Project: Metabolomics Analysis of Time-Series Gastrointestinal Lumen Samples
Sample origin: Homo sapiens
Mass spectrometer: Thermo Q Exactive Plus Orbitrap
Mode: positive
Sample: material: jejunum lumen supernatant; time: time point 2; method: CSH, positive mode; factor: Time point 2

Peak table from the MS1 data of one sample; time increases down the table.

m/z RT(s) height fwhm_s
330.2398 27 2.7e5 4
184.0072 27 2.7e5 3
209.1655 27 2.7e5 3
155.1072 27 2.6e5 3
183.1023 27 2.5e5 3
477.3090 27 2.5e5 2
314.2813 27 2.5e5 2
245.1870 27 2.4e5 2
279.1713 27 2.4e5 2
336.1929 27 2.2e5 2
385.1962 27 2.1e5 2
356.3286 27 2.1e5 2
318.1925 27 2.1e5 5
145.0767 27 2.1e5 2
144.1752 27 1.9e5 3
346.2350 27 1.9e5 4
164.1207 27 1.9e5 2
310.2116 27 1.9e5 3
302.2081 27 1.8e5 2
328.2242 27 1.7e5 2
164.0712 27 1.7e5 2
278.1973 27 1.6e5 2
152.1076 27 1.6e5 3
253.1920 27 1.5e5 2
269.1870 27 1.5e5 3
124.0762 27 1.4e5 3
178.0868 27 1.4e5 3
206.0819 27 1.3e5 2
360.2144 27 1.3e5 2
299.1480 27 1.2e5 2
261.2185 27 1.2e5 2
243.1348 27 1.2e5 4
177.1029 27 1.2e5 2
350.2085 27 1.1e5 2
290.1610 27 1.1e5 2
133.0765 27 1.1e5 2
168.1025 27 1.1e5 2
257.1870 27 1.0e5 3
313.1555 27 1.0e5 3
303.2290 27 1.0e5 2
196.1192 27 9.9e4 12
272.1507 27 9.6e4 3
186.1133 27 9.4e4 6
498.4032 27 9.1e4 3
330.1926 27 9.1e4 3
255.1711 27 8.9e4 3
271.2030 27 8.8e4 3
305.2084 27 8.7e4 2
255.1226 27 8.7e4 2
254.1758 27 8.4e4 2
344.2083 27 8.4e4 3
342.2402 27 8.2e4 3
268.1763 27 8.1e4 3
249.2184 27 8.0e4 2
238.1078 27 7.5e4 3
217.1552 28 3.4e5 2
122.0969 28 3.2e5 3
216.1602 28 3.1e5 3
387.2155 28 3.1e5 2
514.3620 28 2.6e5 2
325.2501 28 2.1e5 3
246.1710 28 1.9e5 4
290.1973 28 1.8e5 3
302.1975 28 1.7e5 4
210.1860 28 1.6e5 5
274.2024 28 1.6e5 4
260.1510 28 1.4e5 5
232.1551 28 1.3e5 3
214.0677 28 1.3e5 10
141.9592 28 1.2e5 4
208.0975 28 1.2e5 3
202.1446 28 1.2e5 3
231.2075 28 1.2e5 2
300.1818 28 1.2e5 3
153.0916 28 1.2e5 5
274.1660 28 1.2e5 3
165.0917 28 1.1e5 3
348.2029 28 9.9e4 4
248.1866 28 9.0e4 2
202.1811 28 9.0e4 5
258.1711 28 8.4e4 6
238.1002 28 3.8e5 2
397.2711 28 3.7e5 2
167.1072 28 2.2e5 4
236.1687 28 2.0e5 4
169.0864 28 1.9e5 4
364.2710 28 1.8e5 2
294.1922 28 1.6e5 2
244.1553 28 1.5e5 4
211.1339 28 1.5e5 6
284.2077 28 1.5e5 2
292.2128 28 1.5e5 3
185.1179 28 1.4e5 2
242.1760 28 1.3e5 5
332.2080 28 1.2e5 4
240.0973 28 1.2e5 1
197.1659 28 1.1e5 2
181.1229 28 1.1e5 4
304.2130 28 1.0e5 3
380.2295 28 9.4e4 3
269.1383 28 9.4e4 3
243.2076 28 9.4e4 2
184.1704 28 9.3e4 3
272.1865 28 7.8e4 4
300.2183 28 7.3e4 3
212.1657 28 4.7e5 3
176.0713 28 4.4e5 2
366.2500 28 4.4e5 2
343.1742 28 3.9e5 2
346.2238 28 2.3e5 3
273.1683 28 1.8e5 1
276.1819 28 1.8e5 3
348.2396 28 1.8e5 3
171.1021 28 1.7e5 2
275.2340 28 1.4e5 2
238.1431 28 1.1e5 3
262.1659 28 1.0e5 4
329.1585 28 1.0e5 3
316.2133 28 9.7e4 5
404.2658 28 9.5e4 6
360.2393 28 8.4e4 4
295.1529 28 8.3e4 3
408.2607 28 8.0e4 2
330.2289 28 7.5e4 4
245.2234 29 4.7e5 2
214.1470 29 4.5e5 20
359.1691 29 4.1e5 2
222.1472 29 3.7e5 2
214.0303 29 3.5e5 5
231.1712 29 2.5e5 2
248.1501 29 2.3e5 2
341.1585 29 2.1e5 2
183.1388 29 1.4e5 3
196.1619 29 1.0e5 4
376.2342 29 1.0e5 4
211.0975 29 9.7e4 2
394.2453 29 8.8e4 2
214.0646 29 8.2e4 3
327.1216 29 3.1e5 4
216.1962 29 2.5e5 2
198.1774 29 2.4e5 8
149.0603 29 2.0e5 3
158.1910 29 1.8e5 2
233.0794 29 1.7e5 3
318.2288 29 1.7e5 3
290.2336 29 1.6e5 3
235.1551 29 1.5e5 2
214.1128 29 1.5e5 12
333.2031 29 1.3e5 1
362.2550 29 1.3e5 3
390.2867 29 1.1e5 2
267.1583 29 1.1e5 4
222.1859 29 1.0e5 3
159.0271 29 1.0e5 9
292.1765 29 9.0e4 1
139.1122 29 7.4e4 4
362.2186 30 2.6e5 2
287.2340 30 2.6e5 2
331.2968 30 2.3e5 1
227.1648 30 2.1e5 2
309.2280 30 1.9e5 2
181.1594 30 1.8e5 2
288.2292 30 1.7e5 2
163.1487 30 1.6e5 2
190.0868 30 1.3e5 4
174.1857 30 1.2e5 1
260.1866 30 1.1e5 2
225.1492 30 1.1e5 3
288.2183 30 7.4e4 4
208.1705 30 2.6e5 2
466.3175 30 1.2e5 1
322.2236 30 1.1e5 3
285.1323 30 9.7e4 4
339.1428 30 9.1e4 2
286.2387 30 7.9e4 3
161.1331 30 7.5e4 3
280.2283 31 4.5e5 2
308.2079 31 2.7e5 3
236.1629 31 2.4e5 3
259.2392 31 2.3e5 3
242.2122 31 2.2e5 2
276.1451 31 1.8e5 3
245.1870 31 1.6e5 2
179.1438 31 7.5e4 4
278.1608 31 2.9e5 2
201.1127 31 2.8e5 2
320.2446 31 2.5e5 2
247.1551 31 1.3e5 4
195.1386 31 1.2e5 4
197.1682 31 7.9e4 4
233.1907 32 4.2e5 2
169.1229 32 3.8e5 3
364.2343 32 3.6e5 2
446.3127 32 2.9e5 2
451.2681 32 2.7e5 2
322.1872 32 2.2e5 3
350.2187 32 1.7e5 3
325.1999 32 1.6e5 2
400.3069 32 1.5e5 2
133.1016 32 1.3e5 4
